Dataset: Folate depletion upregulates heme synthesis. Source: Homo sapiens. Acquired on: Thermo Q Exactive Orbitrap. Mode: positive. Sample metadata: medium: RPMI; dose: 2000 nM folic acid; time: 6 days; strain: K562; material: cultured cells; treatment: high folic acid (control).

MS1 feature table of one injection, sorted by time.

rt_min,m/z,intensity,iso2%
8.45,198.040,1.6e5,-
8.45,224.067,1.6e5,-
8.45,113.023,1.6e5,-
8.45,322.077,1.5e5,-
8.45,207.098,1.5e5,-
8.45,252.071,1.5e5,-
8.45,321.093,1.4e5,-
8.45,209.056,1.4e5,-
8.45,280.103,1.3e5,-
8.45,357.093,1.3e5,-
8.45,375.103,1.3e5,-
8.45,293.098,1.2e5,-
8.45,241.155,1.2e5,-
8.45,373.208,1.2e5,-
8.45,663.455,1.2e5,-
8.45,179.107,1.1e5,-
8.47,308.091,1.5e6,-
8.49,172.024,1.6e6,-
8.49,227.055,1.5e6,-
8.49,220.082,1.4e6,-
8.49,216.581,1.4e6,-
8.49,298.056,1.2e6,-
8.49,281.068,1.0e6,-
8.49,277.056,9.8e5,-
8.49,238.092,9.2e5,-
8.49,234.061,9.0e5,-
8.49,130.050,8.7e5,-
8.49,202.071,8.5e5,-
8.49,225.040,7.8e5,-
8.49,167.034,7.5e5,-
8.49,316.066,7.3e5,-
8.49,258.061,6.3e5,-
8.49,231.061,6.0e5,-
8.49,397.146,5.7e5,-
8.49,223.081,5.6e5,-
8.49,176.056,5.5e5,-
8.49,245.077,5.5e5,-
8.49,209.045,5.4e5,-
8.49,190.071,5.3e5,-
8.49,231.050,5.2e5,-
8.49,172.061,4.8e5,-
8.49,214.035,4.5e5,-
8.49,161.056,4.3e5,-
8.49,200.056,4.0e5,-
8.49,170.045,4.0e5,-
8.49,191.067,4.0e5,-
8.49,257.067,3.9e5,-
8.49,286.056,3.7e5,-
8.49,250.056,3.7e5,-
8.49,218.030,3.7e5,-
8.49,312.083,3.6e5,-
8.49,232.045,3.6e5,-
8.49,261.072,3.4e5,-
8.49,360.140,3.1e5,-
8.49,246.061,3.1e5,-
8.49,338.342,3.0e5,-
8.49,346.124,3.0e5,-
8.49,206.066,3.0e5,-
8.49,154.014,3.0e5,-
8.49,242.030,2.8e5,-
8.49,164.034,2.8e5,-
8.49,140.034,2.8e5,-
8.49,274.056,2.7e5,-
8.49,213.040,2.7e5,-
8.49,273.072,2.7e5,-
8.49,398.093,2.7e5,-
8.49,352.088,2.6e5,-
8.49,303.082,2.6e5,-
8.49,230.077,2.5e5,-
8.49,230.114,2.5e5,-
8.49,146.045,2.4e5,-
8.49,206.049,2.4e5,-
8.49,255.061,2.3e5,-
8.49,195.029,2.3e5,-
8.49,123.044,2.2e5,-
8.49,124.039,2.2e5,-
8.49,194.045,2.1e5,-
8.49,227.067,2.1e5,-
8.49,280.072,2.1e5,-
8.49,142.050,2.0e5,-
8.49,396.144,2.0e5,-
8.49,266.087,1.9e5,-
8.49,154.050,1.6e5,-
8.49,154.086,1.6e5,-
8.49,158.154,1.6e5,-
8.49,126.055,1.6e5,-
8.49,213.051,1.6e5,-
8.49,168.029,1.5e5,-
8.49,244.045,1.5e5,-
8.49,112.039,1.5e5,-
8.49,262.055,1.4e5,-
8.49,732.555,1.4e5,-
8.49,260.041,1.3e5,-
8.52,210.061,1.1e6,-
8.52,257.049,8.2e5,-
8.52,233.077,7.6e5,-
8.52,119.034,6.4e5,-
8.52,192.051,4.0e5,-
8.52,336.022,3.4e5,-
8.52,169.050,3.3e5,-
